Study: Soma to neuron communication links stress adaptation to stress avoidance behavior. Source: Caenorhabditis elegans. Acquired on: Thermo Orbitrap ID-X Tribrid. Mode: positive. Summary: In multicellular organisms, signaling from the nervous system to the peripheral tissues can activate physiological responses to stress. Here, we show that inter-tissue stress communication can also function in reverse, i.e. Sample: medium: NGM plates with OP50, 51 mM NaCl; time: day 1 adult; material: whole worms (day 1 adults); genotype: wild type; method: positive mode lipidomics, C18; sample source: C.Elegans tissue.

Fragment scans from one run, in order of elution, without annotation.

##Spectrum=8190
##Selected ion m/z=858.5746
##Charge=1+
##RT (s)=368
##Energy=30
       idx        m/z  Intensity
--------------------------------
         1   800.5206         23
         2   675.4854         31
         3   185.0781         20
         4   184.0732        999
         5   184.0520         32

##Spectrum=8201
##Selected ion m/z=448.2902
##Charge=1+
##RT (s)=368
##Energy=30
       idx        m/z  Intensity
--------------------------------
         1   212.1621        175
         2   196.7280        207
         3   148.3575        191
         4    99.0440        380
         5    88.1118        999
         6    62.6069        205
         7    57.6933        189

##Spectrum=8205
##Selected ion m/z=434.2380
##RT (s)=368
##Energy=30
       idx        m/z  Intensity
--------------------------------
         1   181.9774        388
         2   166.1309        350
         3    88.1120        999
         4    74.0966        466
         5    59.0602        509

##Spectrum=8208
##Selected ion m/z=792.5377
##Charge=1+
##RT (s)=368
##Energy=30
       idx        m/z  Intensity
--------------------------------
         1   617.5211         75
         2   439.3404         62
         3   383.2646         53
         4   383.0036         54
         5   341.1394         65
         6   262.7375         54
         7   229.9458         54
         8   185.0769         66
         9   184.0730        999
        10   138.1620         62

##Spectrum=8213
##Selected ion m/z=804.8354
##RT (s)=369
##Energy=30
       idx        m/z  Intensity
--------------------------------
         1   768.4648         48
         2   485.2852         86
         3   298.2017         39
         4   285.1832         80
         5   284.1861         39
         6   216.1228        289
         7   202.1075        140
         8   186.0779         74
         9   185.0765        106
        10   184.0732        999
        11   184.0521         42
        12   166.1597         56
        13   123.1166        130
        14    86.0966         48

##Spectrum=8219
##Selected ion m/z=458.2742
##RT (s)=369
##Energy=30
       idx        m/z  Intensity
--------------------------------
         1   138.0613        697
         2    92.7006        658
         3    88.1120        999
         4    69.2605        598
         5    56.1300        655

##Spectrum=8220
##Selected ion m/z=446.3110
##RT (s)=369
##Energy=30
       idx        m/z  Intensity
--------------------------------
         1   405.1452        300
         2   117.5694        299
         3    99.0439        317
         4    88.1119        999
         5    52.5154        290

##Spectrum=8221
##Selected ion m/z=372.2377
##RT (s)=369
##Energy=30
       idx        m/z  Intensity
--------------------------------
         1   298.2115        259
         2   137.1325        300
         3    88.1117        999
         4    65.0682        277

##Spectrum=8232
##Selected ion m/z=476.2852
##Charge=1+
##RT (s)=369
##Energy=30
       idx        m/z  Intensity
--------------------------------
         1   334.2882        945
         2   240.0411        832
         3   204.0980        788
         4   138.0687        793
         5    96.1189        752
         6    88.1119        999
         7    59.0601        909

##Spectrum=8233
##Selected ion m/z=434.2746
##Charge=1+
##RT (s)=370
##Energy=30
       idx        m/z  Intensity
--------------------------------
         1   417.3172        333
         2   306.1873        357
         3   199.1675        363
         4   188.9680        314
         5   176.8587        383
         6    88.1120        999
         7    75.0523        409
         8    69.9139        334
         9    59.0604        438

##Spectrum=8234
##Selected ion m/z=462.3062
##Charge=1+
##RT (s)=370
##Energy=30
       idx        m/z  Intensity
--------------------------------
         1   343.7690        287
         2   255.2092        301
         3   113.0599        394
         4    99.0443        363
         5    88.1121        999

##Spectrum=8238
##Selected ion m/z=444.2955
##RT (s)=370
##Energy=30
       idx        m/z  Intensity
--------------------------------
         1   373.2630        380
         2   341.0999        430
         3   307.1795        386
         4   287.1823        397
         5   110.1427        371
         6   102.1276        680
         7    88.1120        999
         8    59.0602        406

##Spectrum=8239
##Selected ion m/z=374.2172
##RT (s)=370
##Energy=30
       idx        m/z  Intensity
--------------------------------
         1   102.1276        319
         2    95.0074        297
         3    88.1120        999
         4    74.0961        700

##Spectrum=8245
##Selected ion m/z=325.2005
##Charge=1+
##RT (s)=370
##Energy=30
       idx        m/z  Intensity
--------------------------------
         1   244.5447        931
         2   179.1062        891
         3   155.6456        910
         4   153.3955        848
         5   129.8523        999
         6    57.8102        903

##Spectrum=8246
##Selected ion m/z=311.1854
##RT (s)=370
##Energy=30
       idx        m/z  Intensity
--------------------------------
         1   305.1579        873
         2   151.1483        912
         3   123.0804        999
         4    80.9283        733

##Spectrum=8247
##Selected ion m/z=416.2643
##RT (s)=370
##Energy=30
       idx        m/z  Intensity
--------------------------------
         1   156.2727        263
         2    96.8528        244
         3    88.1119        999
         4    83.1813        257
         5    70.4587        232
         6    69.6607        243
         7    56.6141        296

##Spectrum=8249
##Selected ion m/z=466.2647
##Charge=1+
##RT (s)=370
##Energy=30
       idx        m/z  Intensity
--------------------------------
         1   300.6877        718
         2   210.8070        745
         3   109.0654        815
         4    99.0447        999
         5    88.1114        836
         6    63.0801        769
         7    53.0550        675

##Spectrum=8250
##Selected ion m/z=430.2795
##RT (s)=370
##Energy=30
       idx        m/z  Intensity
--------------------------------
         1   404.8443        364
         2   390.1016        365
         3   102.1276        414
         4    88.1120        999

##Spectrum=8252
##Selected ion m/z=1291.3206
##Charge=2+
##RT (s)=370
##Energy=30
       idx        m/z  Intensity
--------------------------------
         1  2285.4666        111
         2  1292.8281        296
         3  1291.3304        999
         4  1141.2357        115
         5   499.2978        176
         6   485.2862        154
         7   467.3515        132
         8   385.2701        186
         9   367.2598        170
        10   298.2013        179
        11   285.1812        268
        12   216.1229        569
        13   202.1073        312
        14   184.1693        591

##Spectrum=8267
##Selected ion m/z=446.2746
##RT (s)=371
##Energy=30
       idx        m/z  Intensity
--------------------------------
         1   163.6927        255
         2    88.1119        999
         3    59.0603        374

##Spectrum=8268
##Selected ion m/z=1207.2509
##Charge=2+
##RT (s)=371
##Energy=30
       idx        m/z  Intensity
--------------------------------
         1  2116.3015        147
         2  2115.2852        129
         3  1265.7631        108
         4  1207.2544        999
         5   768.4655        103
         6   581.3770        141
         7   499.3033        188
         8   485.2846        151
         9   367.2572        122
        10   298.2014        189
        11   285.1810        178
        12   216.1229        900
        13   202.1076        142
        14   166.1586        248

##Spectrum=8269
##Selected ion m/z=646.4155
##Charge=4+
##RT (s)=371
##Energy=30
       idx        m/z  Intensity
--------------------------------
         1   768.4740        123
         2   646.4165        999
         3   593.3831        136
         4   592.8810        135
         5   585.3743        118
         6   485.2864        180
         7   476.3175        145
         8   426.2728        166
         9   391.7459        192
        10   334.7295        172
        11   285.1843        138
        12   284.1870        133
        13   216.1230        343
        14   202.1074        319

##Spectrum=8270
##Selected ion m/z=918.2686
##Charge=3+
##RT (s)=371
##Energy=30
       idx        m/z  Intensity
--------------------------------
         1  1435.9320        117
         2  1434.9000         90
         3  1285.3208         83
         4  1142.7163         98
         5   918.2712        999
         6   817.5453        157
         7   817.2133         95
         8   658.9443         95
         9   618.4083        132
        10   617.9052         89
        11   568.3681         87
        12   517.8581         84
        13   517.3597        111
        14   202.1079        152

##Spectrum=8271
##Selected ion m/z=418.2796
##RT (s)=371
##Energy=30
       idx        m/z  Intensity
--------------------------------
         1   329.1544        309
         2   123.0800        450
         3    88.1117        999
         4    84.0455        319
         5    59.0602        412

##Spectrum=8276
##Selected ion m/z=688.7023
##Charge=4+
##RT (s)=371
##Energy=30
       idx        m/z  Intensity
--------------------------------
         1   868.5549        239
         2   860.0521        247
         3   859.5460        284
         4   688.7047        999
         5   663.9332        133
         6   613.4062        128
         7   601.0641        169
         8   585.3718        137
         9   476.8183        225
        10   476.3146        436
        11   375.7666        121
        12   285.1828        141
        13   284.6841        208
        14   202.1080        164

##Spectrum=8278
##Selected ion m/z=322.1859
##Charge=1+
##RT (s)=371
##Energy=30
       idx        m/z  Intensity
--------------------------------
         1   226.8463        988
         2   147.0457        999
         3   126.5778        816
         4   115.6249        838
         5    68.6726        846

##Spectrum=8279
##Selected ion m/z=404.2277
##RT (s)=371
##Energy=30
       idx        m/z  Intensity
--------------------------------
         1   274.6101        337
         2   118.2413        269
         3    97.0651        412
         4    90.7198        295
         5    88.1399        325
         6    88.1117        999
         7    81.5696        281
         8    77.7845        284
         9    75.4825        254
        10    72.4549        305
        11    70.7142        271
        12    60.4219        350
        13    57.8982        309

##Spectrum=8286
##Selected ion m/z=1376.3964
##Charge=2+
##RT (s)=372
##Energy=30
       idx        m/z  Intensity
--------------------------------
         1  2568.6394         89
         2  2285.4033         61
         3  1651.2535         59
         4  1376.4043        999
         5  1226.2990        101
         6  1225.7865         73
         7  1225.3115         61
         8   942.6338         89
         9   750.5168         61
        10   668.4520         67
        11   385.2708        102
        12   367.2554         90
        13   287.7075         56
        14   285.1824        125

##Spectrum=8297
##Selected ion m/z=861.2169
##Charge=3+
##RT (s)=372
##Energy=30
       idx        m/z  Intensity
--------------------------------
         1  1143.7189        128
         2  1143.2225        154
         3   861.2233        999
         4   789.8457        130
         5   723.1433        125
         6   485.2846        173
         7   476.3155        128
         8   367.2570        127
         9   298.2008        123
        10   285.1810        233
        11   284.1857        150
        12   216.1228        434
        13   202.1070        307
        14   184.1694        338

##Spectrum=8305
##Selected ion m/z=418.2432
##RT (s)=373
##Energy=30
       idx        m/z  Intensity
--------------------------------
         1   323.8169        434
         2   290.6806        471
         3   266.1989        528
         4   175.0306        443
         5    99.0443        716
         6    88.1119        999
         7    74.0964        820

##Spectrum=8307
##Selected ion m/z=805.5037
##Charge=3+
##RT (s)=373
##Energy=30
       idx        m/z  Intensity
--------------------------------
         1  1059.1515        198
         2  1058.6639        171
         3  1058.1555        142
         4   805.5021        776
         5   733.7928        148
         6   533.3308        195
         7   485.2849        173
         8   298.2016        156
         9   285.1836        164
        10   284.1850        156
        11   216.1227        999
        12   202.1072        315
        13   184.0732        798
        14   166.1589        139

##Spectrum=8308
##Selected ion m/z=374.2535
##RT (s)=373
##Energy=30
       idx        m/z  Intensity
--------------------------------
         1   224.1438        522
         2   169.0864        691
         3    88.1122        999
         4    74.0964        889
         5    64.9671        576
         6    59.0604        977

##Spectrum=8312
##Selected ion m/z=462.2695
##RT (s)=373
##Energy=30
       idx        m/z  Intensity
--------------------------------
         1   131.1651        339
         2   111.7576        291
         3    88.1119        999

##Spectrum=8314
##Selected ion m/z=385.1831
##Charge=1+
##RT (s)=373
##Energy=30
       idx        m/z  Intensity
--------------------------------
         1   299.0158        492
         2   255.1214        725
         3   203.7579        506
         4   183.0658        530
         5   154.9772        491
         6   137.0576        681
         7   123.0415        976
         8   112.9817        512
         9   109.0651        599
        10    97.0646        999
        11    79.9238        546
        12    59.0603        531

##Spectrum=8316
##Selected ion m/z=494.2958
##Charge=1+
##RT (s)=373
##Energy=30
       idx        m/z  Intensity
--------------------------------
         1   198.0401        614
         2   168.7923        533
         3   165.0314        525
         4    99.0438        569
         5    97.0648        592
         6    59.0603        999

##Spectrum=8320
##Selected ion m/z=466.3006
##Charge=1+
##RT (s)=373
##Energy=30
       idx        m/z  Intensity
--------------------------------
         1   134.5763        596
         2   132.5110        601
         3   119.7036        615
         4   117.5420        567
         5    99.0432        999
         6    97.0649        833
         7    62.5057        716

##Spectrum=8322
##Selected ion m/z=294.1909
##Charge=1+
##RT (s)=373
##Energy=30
       idx        m/z  Intensity
--------------------------------
         1   280.9752        999
         2   208.7799        846
         3   177.9370        891
         4    75.0692        926

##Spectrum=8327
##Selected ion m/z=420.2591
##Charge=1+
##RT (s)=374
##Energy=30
       idx        m/z  Intensity
--------------------------------
         1   360.3011        401
         2   229.9388        446
         3   188.0513        453
         4    97.0645        555
         5    71.0854        529
         6    59.0604        999

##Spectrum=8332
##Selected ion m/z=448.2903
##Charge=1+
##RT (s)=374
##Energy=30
       idx        m/z  Intensity
--------------------------------
         1   157.0866        196
         2    88.1119        999
         3    59.0602        436

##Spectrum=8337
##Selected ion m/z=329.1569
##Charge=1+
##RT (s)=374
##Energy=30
       idx        m/z  Intensity
--------------------------------
         1   329.1586        999
         2   320.0157        680
         3   166.3334        769
         4   115.7877        660
         5    81.2548        622
         6    62.1946        604

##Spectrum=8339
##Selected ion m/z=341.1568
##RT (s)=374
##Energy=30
       idx        m/z  Intensity
--------------------------------
         1   341.1537        754
         2   329.2695        405
         3   254.7993        366
         4   209.0792        999
         5   183.0636        346
         6   137.0961        523

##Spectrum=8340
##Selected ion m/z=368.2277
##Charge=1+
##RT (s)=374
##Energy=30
       idx        m/z  Intensity
--------------------------------
         1   209.0775        999
         2   188.3895        793
         3   184.5200        663
         4   151.8212        951
         5    60.3958        736

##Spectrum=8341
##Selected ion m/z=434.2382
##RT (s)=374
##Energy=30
       idx        m/z  Intensity
--------------------------------
         1   374.7358        437
         2   291.7114        470
         3    97.0648        617
         4    88.1118        999
         5    59.0603        879

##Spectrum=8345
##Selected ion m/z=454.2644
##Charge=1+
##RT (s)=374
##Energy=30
       idx        m/z  Intensity
--------------------------------
         1   219.3429        819
         2   193.2316        904
         3   103.2310        999
         4    62.1840        821
         5    60.6377        812

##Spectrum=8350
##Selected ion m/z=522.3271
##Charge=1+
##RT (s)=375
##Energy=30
       idx        m/z  Intensity
--------------------------------
         1   388.7660        999
         2   240.4378        831
         3   237.1716        915
         4   160.5628        957
         5   108.6905        811
         6    89.3367        954
         7    59.0601        894

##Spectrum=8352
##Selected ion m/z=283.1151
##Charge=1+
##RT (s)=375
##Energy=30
       idx        m/z  Intensity
--------------------------------
         1   283.1160        999
         2   233.8660        452
         3   178.7952        494
         4   100.1172        396

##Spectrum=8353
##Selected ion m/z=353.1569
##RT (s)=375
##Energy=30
       idx        m/z  Intensity
--------------------------------
         1   353.1563        999
         2   265.1432        461
         3    92.9089        311
         4    55.0725        303

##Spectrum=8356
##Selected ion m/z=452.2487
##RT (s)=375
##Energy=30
       idx        m/z  Intensity
--------------------------------
         1   345.8145        887
         2   133.0855        999
         3   129.9757        865
         4   118.8657        843
         5   114.0102        864
         6    86.8759        959

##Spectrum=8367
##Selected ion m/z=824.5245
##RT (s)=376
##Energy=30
       idx        m/z  Intensity
--------------------------------
         1   185.0765         44
         2   184.0731        999

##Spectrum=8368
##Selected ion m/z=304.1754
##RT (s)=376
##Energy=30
       idx        m/z  Intensity
--------------------------------
         1   173.4573        905
         2   156.5710        786
         3   133.8007        768
         4   122.9811        999
         5   115.1303        931

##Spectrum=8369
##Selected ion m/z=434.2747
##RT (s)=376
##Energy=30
       idx        m/z  Intensity
--------------------------------
         1   346.0322        467
         2   294.3644        506
         3   253.1515        397
         4    88.1121        999
         5    82.0433        390
         6    74.0962        480
         7    59.0606        955

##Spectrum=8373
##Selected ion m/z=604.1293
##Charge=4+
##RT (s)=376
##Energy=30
       idx        m/z  Intensity
--------------------------------
         1   604.1314        999
         2   551.1076        334
         3   550.8489        366
         4   550.5978        539
         5   550.3486        397
         6   544.6769        274
         7   485.2864        332
         8   426.2719        422
         9   391.7445        726
        10   285.1841        280
        11   284.6833        784
        12   284.1868        288
        13   216.1218        901
        14   202.1076        583

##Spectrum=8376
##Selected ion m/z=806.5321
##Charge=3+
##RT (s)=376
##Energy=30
       idx        m/z  Intensity
--------------------------------
         1  1059.6659         24
         2   806.5293        229
         3   747.4523         73
         4   734.4651         25
         5   623.4596         59
         6   285.1828         36
         7   284.1877         21
         8   217.1259         22
         9   216.1221         72
        10   202.1081         36
        11   185.0761         30
        12   184.0731        999

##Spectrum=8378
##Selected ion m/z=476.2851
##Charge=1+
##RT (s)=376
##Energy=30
       idx        m/z  Intensity
--------------------------------
         1   441.1676        558
         2   372.7579        506
         3   137.8764        625
         4    99.0441        602
         5    88.1119        999
         6    72.9597        513
         7    59.0602        549

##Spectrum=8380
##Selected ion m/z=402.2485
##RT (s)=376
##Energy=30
       idx        m/z  Intensity
--------------------------------
         1   150.9284        327
         2   123.0416        478
         3   102.1277        477
         4    88.1120        999
         5    84.9361        326
         6    74.0964        396
         7    60.0520        340
         8    59.0601        449

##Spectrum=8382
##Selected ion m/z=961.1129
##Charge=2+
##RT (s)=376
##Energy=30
       idx        m/z  Intensity
--------------------------------
         1  1720.0907         75
         2  1719.0908        154
         3  1718.0914         44
         4  1701.0656         48
         5   943.6302        207
         6   943.1270        607
         7   942.6247        999
         8   942.1230        225
         9   650.4404         46
        10   385.2713         87
        11   367.2597         73
        12   284.1852         61
        13   202.1078         64
        14   166.1588        219

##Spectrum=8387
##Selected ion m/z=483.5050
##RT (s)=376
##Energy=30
       idx        m/z  Intensity
--------------------------------
         1   202.1083        562
         2   143.0941        623
         3   123.1170        999
         4    80.8880        512
         5    59.0602        496

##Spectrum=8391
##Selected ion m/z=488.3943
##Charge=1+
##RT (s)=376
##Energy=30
       idx        m/z  Intensity
--------------------------------
         1    88.1120        812
         2    76.7631        412
         3    59.0603        999

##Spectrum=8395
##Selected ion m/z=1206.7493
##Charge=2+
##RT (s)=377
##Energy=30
       idx        m/z  Intensity
--------------------------------
         1  2116.3030        203
         2  1206.7515        999
         3  1100.1880        258
         4  1099.6997        221
         5   999.6409        207
         6   581.3806        270
         7   499.3014        274
         8   485.2845        207
         9   367.2583        211
        10   298.2010        644
        11   285.1811        535
        12   216.1227        980
        13   202.1075        343
        14   166.1588        448

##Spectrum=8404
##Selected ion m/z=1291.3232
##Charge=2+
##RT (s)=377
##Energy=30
       idx        m/z  Intensity
--------------------------------
         1  2013.5936        224
         2  1701.1726        244
         3   939.8602        229
         4   650.4456        222
         5   568.3674        274
         6   478.5941        199
         7   302.1940        288
         8   296.3537        201
         9   285.1819        551
        10   268.2268        195
        11   216.1248        223
        12   202.1075        458
        13   186.9282        225
        14   184.1697        999
